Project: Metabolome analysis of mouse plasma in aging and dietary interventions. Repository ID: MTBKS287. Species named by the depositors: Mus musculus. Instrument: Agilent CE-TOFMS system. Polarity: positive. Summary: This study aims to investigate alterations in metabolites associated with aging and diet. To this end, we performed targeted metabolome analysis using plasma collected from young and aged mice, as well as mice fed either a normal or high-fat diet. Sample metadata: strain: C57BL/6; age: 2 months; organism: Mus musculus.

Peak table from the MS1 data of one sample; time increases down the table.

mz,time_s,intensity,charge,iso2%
66.258,2436,8.1e3,-,-
267.235,2437,2.4e3,-,-
425.220,2437,6.8e3,-,-
66.992,2438,3.5e3,-,-
531.393,2438,2.2e3,-,-
68.017,2439,4.2e3,-,-
67.295,2439,2.9e3,-,-
67.323,2441,2.6e3,-,-
107.073,2441,3.6e3,-,-
425.213,2443,6.1e3,-,-
101.009,2443,2.3e3,-,-
68.073,2443,2.7e3,-,-
107.069,2444,3.7e3,-,-
153.031,2445,7.5e3,-,-
162.996,2445,4.2e3,-,-
135.023,2445,3.6e3,-,-
297.239,2445,2.5e3,-,-
267.228,2445,2.5e3,-,-
66.917,2446,3.4e3,-,-
84.962,2446,2.9e3,-,-
66.019,2447,8.8e3,-,-
101.013,2447,2.3e3,-,-
162.991,2448,4.1e3,-,-
182.033,2448,3.5e3,-,-
66.709,2449,4.2e3,-,-
64.817,2449,2.3e3,-,-
161.059,2450,2.2e3,-,-
68.017,2451,4.4e3,-,-
67.182,2451,3.6e3,-,-
297.246,2451,3.1e3,-,-
67.593,2451,2.2e3,-,-
116.991,2451,5.4e3,-,-
66.587,2452,4.9e3,-,-
135.027,2452,3.3e3,-,-
66.889,2453,3.3e3,-,-
425.220,2454,6.4e3,-,-
67.437,2454,2.3e3,-,-
267.229,2455,2.6e3,-,-
67.541,2455,2.2e3,-,-
107.073,2455,4.2e3,-,-
67.474,2456,2.4e3,-,-
377.323,2457,2.8e3,-,-
66.559,2457,5.0e3,-,-
64.900,2457,2.3e3,-,-
68.021,2458,4.1e3,-,-
51.106,2458,2.4e3,-,-
425.213,2459,6.4e3,-,-
297.245,2459,3.0e3,-,-
263.004,2459,3.4e3,-,-
377.330,2459,3.2e3,-,-
69.055,2460,7.7e3,-,-
215.019,2460,7.4e3,-,-
116.996,2461,5.4e3,-,-
193.036,2461,4.6e3,-,-
64.928,2461,2.4e3,-,-
67.555,2461,2.2e3,-,-
175.024,2461,5.2e3,-,-
75.046,2463,2.2e3,-,-
107.069,2463,3.9e3,-,-
377.323,2464,3.2e3,-,-
64.017,2465,3.5e3,-,-
97.216,2465,2.6e3,-,-
116.996,2467,5.1e3,-,-
101.009,2469,2.2e3,-,-
87.080,2471,2.7e3,-,-
385.291,2471,2.6e3,-,-
66.568,2471,4.7e3,-,-
67.636,2472,2.3e3,-,-
64.830,2472,2.2e3,-,-
162.996,2473,4.4e3,-,-
84.962,2473,2.8e3,-,-
267.235,2475,2.3e3,-,-
101.013,2475,2.2e3,-,-
67.030,2475,3.1e3,-,-
297.245,2475,2.7e3,-,-
97.216,2475,2.5e3,-,-
67.465,2476,2.3e3,-,-
116.986,2477,5.0e3,-,-
107.069,2477,4.0e3,-,-
183.211,2477,2.6e3,-,-
66.587,2478,4.7e3,-,-
267.229,2479,2.3e3,-,-
135.023,2480,3.1e3,-,-
457.346,2480,3.0e3,-,-
87.077,2480,2.4e3,-,-
116.996,2481,5.5e3,-,-
64.018,2481,3.1e3,-,-
83.149,2481,2.6e3,-,-
68.022,2483,3.9e3,-,-
67.332,2483,2.6e3,-,-
66.512,2483,5.1e3,-,-
68.998,2484,5.7e3,-,-
51.106,2484,2.3e3,-,-
66.870,2485,3.8e3,-,-
64.020,2487,3.1e3,-,-
67.517,2487,2.3e3,-,-
197.229,2487,2.3e3,-,-
66.230,2488,8.2e3,-,-
161.055,2488,2.3e3,-,-
425.220,2489,6.7e3,-,-
64.867,2489,2.3e3,-,-
153.031,2491,6.6e3,-,-
66.483,2491,5.7e3,-,-
107.069,2491,4.2e3,-,-
67.266,2491,2.9e3,-,-
67.569,2491,2.2e3,-,-
68.023,2492,4.4e3,-,-
64.983,2492,2.8e3,-,-
203.078,2492,2.5e3,-,-
64.016,2493,3.0e3,-,-
83.149,2494,2.5e3,-,-
66.573,2496,4.8e3,-,-
385.298,2496,2.2e3,-,-
107.073,2497,3.8e3,-,-
68.072,2498,3.1e3,-,-
67.007,2499,3.2e3,-,-
101.009,2499,2.4e3,-,-
66.029,2499,8.6e3,-,-
64.017,2500,3.2e3,-,-
97.212,2500,2.5e3,-,-
385.291,2501,2.8e3,-,-
64.951,2501,2.2e3,-,-
129.029,2502,5.2e3,-,-
67.219,2502,2.8e3,-,-
297.246,2502,2.3e3,-,-
116.996,2503,4.4e3,-,-
67.470,2503,2.3e3,-,-
107.069,2505,3.5e3,-,-
67.025,2505,3.3e3,-,-
83.149,2505,2.5e3,-,-
66.253,2505,7.7e3,-,-
97.203,2505,2.5e3,-,-
162.990,2507,5.1e3,-,-
84.962,2507,3.2e3,-,-
135.028,2507,3.3e3,-,-
297.239,2508,3.1e3,-,-
195.026,2508,2.2e3,-,-
425.213,2509,6.9e3,-,-
111.991,2509,2.2e3,-,-
116.996,2509,4.7e3,-,-
267.234,2511,2.2e3,-,-
84.077,2511,2.2e3,-,-
385.298,2512,2.4e3,-,-
297.245,2513,2.8e3,-,-
116.991,2513,5.9e3,-,-
66.789,2516,3.9e3,-,-
67.209,2516,3.1e3,-,-
182.038,2516,2.8e3,-,-
66.315,2517,6.8e3,-,-
97.173,2517,3.8e3,-,-
197.229,2517,2.4e3,-,-
377.330,2518,3.0e3,-,-
66.455,2519,5.5e3,-,-
107.073,2519,3.6e3,-,-
66.019,2521,8.9e3,-,-
385.291,2521,2.7e3,-,-
153.031,2522,7.5e3,-,-
66.230,2523,8.4e3,-,-
116.991,2523,5.2e3,-,-
135.027,2523,3.2e3,-,-
64.975,2523,2.6e3,-,-
67.431,2523,2.3e3,-,-
67.332,2524,2.6e3,-,-
66.766,2526,4.0e3,-,-
97.170,2529,4.0e3,-,-
66.427,2530,6.2e3,-,-
84.959,2531,2.2e3,-,-
107.069,2531,3.9e3,-,-
67.026,2531,3.3e3,-,-
87.077,2532,2.8e3,-,-
67.560,2532,2.2e3,-,-
162.996,2533,4.5e3,-,-
67.002,2533,3.0e3,-,-
297.245,2533,2.6e3,-,-
116.996,2534,5.3e3,-,-
425.220,2535,7.0e3,-,-
66.394,2535,6.1e3,-,-
68.997,2535,5.5e3,-,-
66.540,2535,5.1e3,-,-
68.076,2535,2.8e3,-,-
153.031,2536,7.1e3,-,-
68.023,2536,4.1e3,-,-
66.024,2537,8.6e3,-,-
68.017,2537,4.0e3,-,-
87.081,2537,2.8e3,-,-
64.017,2538,3.2e3,-,-
161.059,2541,2.3e3,-,-
97.170,2541,3.9e3,-,-
67.242,2541,3.0e3,-,-
197.224,2541,2.5e3,-,-
68.997,2542,5.3e3,-,-
107.069,2543,3.8e3,-,-
68.076,2543,2.7e3,-,-
153.035,2543,6.9e3,-,-
425.213,2543,6.8e3,-,-
129.029,2545,5.8e3,-,-
67.021,2545,3.2e3,-,-
84.959,2545,2.3e3,-,-
116.991,2546,5.3e3,-,-
101.009,2546,2.2e3,-,-
66.898,2547,3.4e3,-,-
125.044,2547,2.2e3,-,-
67.380,2548,2.5e3,-,-
67.474,2548,2.2e3,-,-
297.246,2549,2.6e3,-,-
165.014,2549,2.6e3,-,-
107.072,2551,3.7e3,-,-
66.024,2551,8.8e3,-,-
267.228,2552,2.5e3,-,-
116.996,2553,5.5e3,-,-
67.332,2553,2.8e3,-,-
66.230,2555,8.4e3,-,-
107.069,2555,3.9e3,-,-
66.709,2556,4.2e3,-,-
165.007,2557,2.4e3,-,-
153.031,2559,7.0e3,-,-
116.991,2559,6.2e3,-,-
66.917,2559,3.4e3,-,-
182.038,2561,3.0e3,-,-
69.000,2561,5.6e3,-,-
251.073,2561,3.0e3,-,-
66.992,2562,3.2e3,-,-
68.068,2562,2.9e3,-,-
267.234,2563,2.3e3,-,-
87.082,2564,2.5e3,-,-
64.844,2564,2.2e3,-,-
67.299,2565,2.8e3,-,-
64.016,2566,3.3e3,-,-
83.149,2568,2.8e3,-,-
87.077,2568,2.4e3,-,-
153.035,2569,6.7e3,-,-
116.991,2569,6.3e3,-,-
297.239,2569,2.6e3,-,-
107.072,2570,3.7e3,-,-
135.023,2570,3.1e3,-,-
65.996,2571,8.8e3,-,-
183.216,2571,2.2e3,-,-
116.996,2573,4.7e3,-,-
67.002,2573,3.1e3,-,-
68.072,2573,2.6e3,-,-
66.837,2574,3.9e3,-,-
297.239,2574,2.9e3,-,-
66.638,2575,4.5e3,-,-
97.216,2575,2.5e3,-,-
425.213,2577,6.6e3,-,-
